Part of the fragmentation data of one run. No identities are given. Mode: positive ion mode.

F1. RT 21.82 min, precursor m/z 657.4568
"131.0858","34"
"133.1003","58"
"153.1335","40"
"161.1330","31"
"285.2196","128"
"286.2264","42"
"301.2299","35"
"303.2313","999"
"304.2328","253"
"305.2342","40"
"317.2059","26"
"319.2286","94"
"337.2338","26"
"603.4712","32"
"604.4312","39"
"605.4516","82"
"621.4547","99"
"621.5384","30"
"623.4624","93"
"624.4468","35"

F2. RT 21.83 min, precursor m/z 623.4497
"83.0846","70"
"95.0813","69"
"131.0862","83"
"133.1023","298"
"135.1135","81"
"147.0766","90"
"149.0950","872"
"149.1498","142"
"150.1028","128"
"163.1437","81"
"209.1530","111"
"255.2162","67"
"259.2414","70"
"269.2231","77"
"273.2152","396"
"274.2216","107"
"285.2158","91"
"285.2591","77"
"287.2405","182"
"291.2278","552"
"292.2403","94"
"301.2188","103"
"303.2286","344"
"304.2421","101"
"305.2447","140"
"319.2265","999"
"320.2271","168"
"377.9464","66"
"431.2899","102"
"449.3015","74"
"577.4471","201"
"588.4452","75"
"589.5834","76"
"605.4531","706"
"606.4616","223"
"607.4620","173"

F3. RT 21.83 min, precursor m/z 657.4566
"133.1009","51"
"147.1241","22"
"149.1149","34"
"153.1292","20"
"171.1317","39"
"247.1720","20"
"273.2636","21"
"285.2210","123"
"286.2239","46"
"291.2259","23"
"301.2191","37"
"303.2299","999"
"304.2305","160"
"305.2693","32"
"317.2000","27"
"319.2265","57"
"594.4539","26"
"603.4276","37"
"605.4504","66"
"605.5306","23"
"621.4587","109"
"622.4518","37"
"623.4525","108"
"624.4091","25"
"624.4576","41"
"624.5356","26"

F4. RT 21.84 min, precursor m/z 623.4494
"81.0674","100"
"95.0856","68"
"121.1009","104"
"131.0834","75"
"133.1030","166"
"135.1184","166"
"149.0956","999"
"150.0963","104"
"153.1320","69"
"209.1501","68"
"231.1871","72"
"245.2258","118"
"249.1976","64"
"255.2099","109"
"269.2272","108"
"273.2156","442"
"274.2236","70"
"285.2079","71"
"287.2344","146"
"291.2288","500"
"292.2319","89"
"301.2122","163"
"303.2303","233"
"304.2285","104"
"305.2460","140"
"319.2238","885"
"320.2279","176"
"431.2875","70"
"449.3107","116"
"577.4590","160"
"578.4600","101"
"578.5355","65"
"589.4496","103"
"605.4531","513"
"606.4622","203"
"623.4545","413"

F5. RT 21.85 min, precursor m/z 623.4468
"83.0810","134"
"95.0852","134"
"121.0982","103"
"131.0835","93"
"133.1028","144"
"135.1160","258"
"149.0954","980"
"150.1019","100"
"163.1478","92"
"195.1370","75"
"245.2272","90"
"269.2232","118"
"273.2163","257"
"285.2108","155"
"287.2350","300"
"287.2903","74"
"288.2291","111"
"291.2303","643"
"292.2283","139"
"301.2192","91"
"302.2114","102"
"303.2257","537"
"304.2324","201"
"305.2439","203"
"319.2249","999"
"319.3268","86"
"320.2263","247"
"321.2269","77"
"449.3036","74"
"450.2860","77"
"577.4557","270"
"578.4606","97"
"589.4554","90"
"605.4581","620"
"606.4608","308"
"607.4924","130"

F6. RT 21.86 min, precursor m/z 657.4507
"93.0691","32"
"109.1036","23"
"133.0991","76"
"147.1149","33"
"195.1326","23"
"209.1490","31"
"285.2218","250"
"286.2286","21"
"301.2238","28"
"302.2253","22"
"303.2296","999"
"303.3239","31"
"304.2339","202"
"305.2405","30"
"319.2275","73"
"603.4382","24"
"603.5281","38"
"605.4465","56"
"606.4674","23"
"621.4408","69"
"622.4330","51"
"622.5242","28"
"623.4675","92"
"624.4602","50"
"624.5307","27"

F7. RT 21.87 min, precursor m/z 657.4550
"119.0824","25"
"133.1030","62"
"147.1077","21"
"149.0880","27"
"153.1253","23"
"161.1366","22"
"171.1362","29"
"173.1257","35"
"195.1324","23"
"229.1456","23"
"243.1598","20"
"257.1871","49"
"285.2235","142"
"286.2206","76"
"291.2310","49"
"301.2171","51"
"303.2308","999"
"304.2330","239"
"305.2391","45"
"306.1877","21"
"319.2227","85"
"320.2696","24"
"603.4172","37"
"605.4438","49"
"605.5237","33"
"621.4570","65"
"622.4576","36"
"623.4772","81"
"624.4709","73"

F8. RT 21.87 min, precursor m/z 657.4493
"133.1021","35"
"149.0907","21"
"161.1338","26"
"195.1331","26"
"209.1589","21"
"257.1852","25"
"285.2184","130"
"286.2167","28"
"291.2239","30"
"301.2066","22"
"303.2295","999"
"304.2350","202"
"305.2791","32"
"319.2287","46"
"605.4481","35"
"621.4512","95"
"622.4498","35"
"623.4577","38"

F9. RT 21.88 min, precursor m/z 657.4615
"133.1026","54"
"153.1221","20"
"173.1319","41"
"189.1637","31"
"257.1797","21"
"285.2209","141"
"286.2170","42"
"287.2392","23"
"291.2825","23"
"301.2120","52"
"303.2314","999"
"304.2323","206"
"319.2236","113"
"319.2937","21"
"603.4238","37"
"605.4513","26"
"606.4337","34"
"621.4475","92"
"621.5164","35"
"622.4482","51"
"623.4714","67"
"624.4283","22"

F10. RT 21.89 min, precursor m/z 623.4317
"83.0846","73"
"109.0972","70"
"121.1050","136"
"123.1170","80"
"131.0870","239"
"133.1009","239"
"133.1426","69"
"134.1023","90"
"135.1186","156"
"149.0964","999"
"150.0968","196"
"171.1341","82"
"195.1370","80"
"209.1703","133"
"259.2469","98"
"271.2375","78"
"273.2243","139"
"274.2262","106"
"285.2158","106"
"287.2281","235"
"288.2355","73"
"291.2355","295"
"301.2113","227"
"303.2320","763"
"304.2346","139"
"305.2443","292"
"319.2238","518"
"320.2416","104"
"347.6995","73"
"449.3038","79"
"577.4442","71"
"587.3832","71"
"589.4670","71"
"589.5328","94"
"605.4577","569"
"606.4543","275"

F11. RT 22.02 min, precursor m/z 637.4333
"105.0702","105"
"106.0719","43"
"131.0839","999"
"132.0867","203"
"135.1151","44"
"149.0941","56"
"153.1289","33"
"171.1396","54"
"201.1612","40"
"223.1801","33"
"277.2111","71"
"283.2072","59"
"285.2153","35"
"299.2013","36"
"301.2183","439"
"302.2216","129"
"303.2239","182"
"303.2752","43"
"317.2072","42"
"319.2247","351"
"320.2297","92"
"335.2244","60"
"337.2342","35"
"593.4542","40"
"621.4399","44"

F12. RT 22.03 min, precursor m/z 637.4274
"105.0696","72"
"131.0853","999"
"132.0874","97"
"145.0981","23"
"149.0929","57"
"168.9689","21"
"171.1376","56"
"255.2020","21"
"273.1824","21"
"273.2255","26"
"277.2173","43"
"283.2050","26"
"283.2668","30"
"285.2027","22"
"299.2062","22"
"301.2166","404"
"301.2689","91"
"302.2169","142"
"303.2323","62"
"304.2165","21"
"305.2409","24"
"317.2095","23"
"319.2258","316"
"320.2286","53"
"335.2263","37"
"337.2476","28"
"357.1900","20"
"541.3777","25"
"593.4414","22"
"603.4152","25"
"618.4273","25"
"621.4532","42"
"622.4314","21"

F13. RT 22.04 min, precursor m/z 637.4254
"91.0547","23"
"105.0687","114"
"131.0850","999"
"132.0905","89"
"133.1004","43"
"149.0919","45"
"153.1278","30"
"171.1342","52"
"273.2184","21"
"275.2134","34"
"283.2030","52"
"301.2139","439"
"302.2156","110"
"303.2288","43"
"317.2098","27"
"319.2249","337"
"320.2321","48"

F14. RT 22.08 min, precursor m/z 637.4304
"105.0698","110"
"131.0850","999"
"132.0868","122"
"149.0990","33"
"153.1258","25"
"171.1367","36"
"273.2145","33"
"275.2011","29"
"283.2073","23"
"301.2155","510"
"302.2170","120"
"303.2268","53"
"315.1948","22"
"319.2275","310"
"320.2317","85"

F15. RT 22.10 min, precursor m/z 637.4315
"95.0898","24"
"105.0700","84"
"131.0847","999"
"132.0888","127"
"133.0983","38"
"149.0951","65"
"153.1292","30"
"169.1175","21"
"171.1369","58"
"265.1818","20"
"275.2096","24"
"283.2007","31"
"285.2632","27"
"301.2162","448"
"302.2196","97"
"303.2278","59"
"319.2260","334"
"320.2247","121"
"335.2055","26"

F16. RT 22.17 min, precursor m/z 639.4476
"109.1041","38"
"131.0841","89"
"133.1026","99"
"147.1142","47"
"161.1279","37"
"187.0653","34"
"221.1719","43"
"257.1936","60"
"268.1999","34"
"273.2242","62"
"285.2159","120"
"287.2298","43"
"291.3070","38"
"301.2128","123"
"303.2288","999"
"304.2308","195"
"305.2296","58"
"305.2990","46"
"319.2208","84"
"411.1913","36"
"605.4537","62"
"606.4465","36"
"607.4696","44"
"623.4379","41"

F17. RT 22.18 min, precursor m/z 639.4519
"119.0822","29"
"131.0831","162"
"133.0998","142"
"147.1132","43"
"153.1254","30"
"209.1509","65"
"231.2333","35"
"275.1787","29"
"285.2219","63"
"286.2928","34"
"287.2093","44"
"301.2116","75"
"302.2107","42"
"303.2298","999"
"304.2317","256"
"305.2308","40"
"318.2189","44"
"319.2185","50"
"320.2136","52"
"336.2181","34"
"587.4517","40"
"605.4431","65"
"605.5198","48"
"621.4285","40"

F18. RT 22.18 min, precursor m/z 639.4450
"93.0699","27"
"95.0899","22"
"105.0672","32"
"131.0871","43"
"133.0987","154"
"149.0961","24"
"161.1297","43"
"169.1143","23"
"171.1363","37"
"191.1261","21"
"195.1335","25"
"209.1479","37"
"229.2038","21"
"247.1663","32"
"267.2083","23"
"273.2241","23"
"275.1874","21"
"285.2263","32"
"291.3103","27"
"301.2212","85"
"302.2065","22"
"303.2324","999"
"304.2373","145"
"305.2310","32"
"317.2169","24"
"319.2263","51"
"501.0497","21"
"548.3577","27"
"587.3972","20"
"605.4473","38"

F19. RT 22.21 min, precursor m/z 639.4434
"133.0989","115"
"147.1168","29"
"153.1266","21"
"195.1385","32"
"209.1541","26"
"285.2191","59"
"303.2300","999"
"304.2337","235"
"305.2567","21"
"319.2310","32"

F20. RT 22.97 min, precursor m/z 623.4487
"83.0933","44"
"91.0564","38"
"105.0705","94"
"131.0845","999"
"132.0908","56"
"133.0964","66"
"153.1145","40"
"158.1793","37"
"227.1815","36"
"273.1873","37"
"277.2041","61"
"285.2148","53"
"287.2422","50"
"301.2155","259"
"302.2306","61"
"303.2350","165"
"305.2605","103"
"306.2653","57"
"319.2280","174"
"319.2851","45"
"320.2255","39"
"589.4650","83"
"590.4838","46"
"605.4705","45"

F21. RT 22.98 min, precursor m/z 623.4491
"81.0278","33"
"83.0879","45"
"91.0523","47"
"105.0690","128"
"107.0867","28"
"131.0849","999"
"132.0873","74"
"133.1024","113"
"149.0944","36"
"157.1580","44"
"159.1265","28"
"192.2146","24"
"229.2126","25"
"261.2948","24"
"269.2200","28"
"271.2351","25"
"285.2181","26"
"287.2396","82"
"288.2333","60"
"301.2122","231"
"302.2191","46"
"303.2306","107"
"304.2303","37"
"305.2386","77"
"306.2452","29"
"319.2277","144"
"320.2248","33"
"589.4555","44"
"605.4340","39"
"623.4523","34"

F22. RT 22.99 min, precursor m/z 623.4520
"91.0630","27"
"95.0872","39"
"105.0725","82"
"131.0852","999"
"132.0920","99"
"133.1017","49"
"149.0937","54"
"157.1630","25"
"163.1049","24"
"269.2271","36"
"273.1892","33"
"287.2340","78"
"301.2136","347"
"302.2149","116"
"303.2266","114"
"305.2476","114"
"306.2556","23"
"319.2244","196"
"320.2386","38"
"321.1274","28"
"383.0266","28"
"385.3213","23"
"412.4756","32"
"589.4553","36"
"605.4369","38"
"607.4661","25"
"623.4446","35"

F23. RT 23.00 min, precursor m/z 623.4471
"105.0687","146"
"131.0852","999"
"132.0878","112"
"133.1004","44"
"157.1622","47"
"205.1207","21"
"269.2285","27"
"287.2344","58"
"301.2171","291"
"302.2165","63"
"303.2285","97"
"304.2260","21"
"305.2465","99"
"306.2451","43"
"319.2200","175"
"320.2345","43"
"605.4277","20"

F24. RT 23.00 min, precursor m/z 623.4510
"105.0695","147"
"131.0853","999"
"132.0921","80"
"133.1017","45"
"149.0904","62"
"157.1606","24"
"269.2270","41"
"287.2360","89"
"288.2266","37"
"301.2149","313"
"302.2146","38"
"303.2282","90"
"304.2277","22"
"305.2420","105"
"319.2251","131"
"320.2270","46"
"589.4565","26"

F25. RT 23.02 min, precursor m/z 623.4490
"105.0709","146"
"131.0853","999"
"132.0876","125"
"133.1001","34"
"149.0964","38"
"287.2389","74"
"301.2159","303"
"302.2175","70"
"303.2298","163"
"305.2481","100"
"319.2244","147"
"320.2286","50"

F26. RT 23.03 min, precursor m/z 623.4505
"83.0843","29"
"91.0514","24"
"105.0701","95"
"131.0858","999"
"132.0876","146"
"149.0952","71"
"157.1585","44"
"269.2262","24"
"287.2337","62"
"301.2149","373"
"302.2154","68"
"303.2310","200"
"304.2333","23"
"305.2508","95"
"306.2547","30"
"319.2259","187"
"320.2275","40"

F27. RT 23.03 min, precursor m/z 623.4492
"83.0836","27"
"105.0695","118"
"131.0852","999"
"132.0891","92"
"133.0992","35"
"149.0949","39"
"157.1580","30"
"269.2242","24"
"287.2359","51"
"288.2328","29"
"301.2141","267"
"302.2203","65"
"303.2303","203"
"304.2346","34"
"305.2451","78"
"319.2245","118"
"320.2241","36"

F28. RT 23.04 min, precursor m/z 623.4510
"105.0684","130"
"131.0849","999"
"132.0876","93"
"133.1011","26"
"147.1144","21"
"149.0943","36"
"157.1625","37"
"287.2401","98"
"301.2150","283"
"302.2228","75"
"303.2281","291"
"304.2367","67"
"305.2455","72"
"306.2576","26"
"319.2305","129"
"320.2286","47"

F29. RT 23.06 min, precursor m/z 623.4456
"91.0528","26"
"93.0703","30"
"105.0706","108"
"131.0845","999"
"132.0887","87"
"133.0988","52"
"149.0965","65"
"157.1572","27"
"287.2361","56"
"301.2152","317"
"302.2185","59"
"303.2302","349"
"304.2363","29"
"305.2411","65"
"319.2262","109"
"320.2272","70"
"589.4549","20"
"607.4706","20"

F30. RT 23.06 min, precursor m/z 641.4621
"91.0513","21"
"95.0834","23"
"131.0840","30"
"133.0999","126"
"169.1261","26"
"171.1374","37"
"209.1530","24"
"257.1764","21"
"257.2240","25"
"285.2169","31"
"303.2293","999"
"304.2356","173"
"305.2397","24"
"457.3430","21"
"605.4410","45"
"606.4685","34"

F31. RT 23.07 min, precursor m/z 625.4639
"91.0526","30"
"93.0658","32"
"95.0963","34"
"105.0707","112"
"106.0720","30"
"127.0752","30"
"131.0857","999"
"132.0887","167"
"133.1001","142"
"134.1038","31"
"149.0994","94"
"189.1600","34"
"209.1503","60"
"211.1558","34"
"243.1667","37"
"267.2402","34"
"275.2356","48"
"284.2132","41"
"285.2335","34"
"287.2422","55"
"287.3244","45"
"288.2372","102"
"301.2145","439"
"302.2208","116"
"303.2289","789"
"304.2334","185"
"305.2416","78"
"306.2536","57"
"319.2327","63"
"320.2365","70"
"322.1714","36"
"417.3392","35"

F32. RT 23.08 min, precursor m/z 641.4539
"133.1016","148"
"134.1080","21"
"147.1155","36"
"285.2186","23"
"303.2309","999"
"304.2311","182"
"605.4500","45"

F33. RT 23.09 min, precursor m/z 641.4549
"133.0992","169"
"134.1024","21"
"169.1204","23"
"171.1364","27"
"257.1961","31"
"285.2137","34"
"303.2303","999"
"304.2336","173"
"305.2360","37"
"606.4620","29"

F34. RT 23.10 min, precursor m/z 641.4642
"93.0737","26"
"133.1005","163"
"134.1026","21"
"147.1161","22"
"153.1258","37"
"161.1242","21"
"209.1484","39"
"285.2155","32"
"301.2159","24"
"303.2316","999"
"304.2314","220"
"587.4431","21"
"605.4387","56"

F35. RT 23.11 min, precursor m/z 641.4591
"133.1010","186"
"134.1002","34"
"153.1251","36"
"301.2039","23"
"303.2300","999"
"304.2336","150"
"605.4600","47"

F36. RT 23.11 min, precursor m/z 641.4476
"133.1008","163"
"171.1357","22"
"285.2167","22"
"301.2156","23"
"303.2300","999"
"304.2337","231"
"319.2222","25"
"605.4446","47"

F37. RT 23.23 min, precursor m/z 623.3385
"93.0731","108"
"131.0817","94"
"131.1115","73"
"133.0989","315"
"258.2349","74"
"267.2100","92"
"285.2289","75"
"287.2357","93"
"301.2150","143"
"303.2291","999"
"304.2318","182"
"305.2345","116"
"319.2229","100"
"321.1321","110"
"385.2234","67"
"385.2981","69"
"565.3320","127"
"565.4396","74"
"588.5146","78"
"605.4258","108"

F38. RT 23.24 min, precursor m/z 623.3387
"131.0802","83"
"133.0988","301"
"137.1399","60"
"169.1218","78"
"207.1391","73"
"215.1452","60"
"263.1253","162"
"285.2155","158"
"289.2607","60"
"301.2138","83"
"303.2324","999"
"304.2344","333"
"321.1349","139"
"339.1807","67"
"385.2797","68"
"565.3438","122"
"565.3970","113"
"567.3727","68"
"587.4623","62"
"605.4387","64"
"606.4540","95"

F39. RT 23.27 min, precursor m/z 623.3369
"95.0841","98"
"105.0680","107"
"131.0844","216"
"133.1008","214"
"175.1224","92"
"262.1067","118"
"302.2138","98"
"303.2324","999"
"304.2434","237"
"321.1383","199"
"565.3174","133"
"565.4318","147"
"605.4341","120"

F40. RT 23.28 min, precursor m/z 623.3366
"131.0816","232"
"133.1001","492"
"263.1175","182"
"301.2227","191"
"303.2300","999"
"304.2531","304"
"316.1664","179"
"321.1231","498"
"565.3441","592"
"605.3911","179"

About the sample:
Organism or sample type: Eremophila rotundifolia
Mass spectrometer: micrOTOF-Q II
Sample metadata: setting: eremean; phylogenetic clade: h11; material: leaf extract
Dataset: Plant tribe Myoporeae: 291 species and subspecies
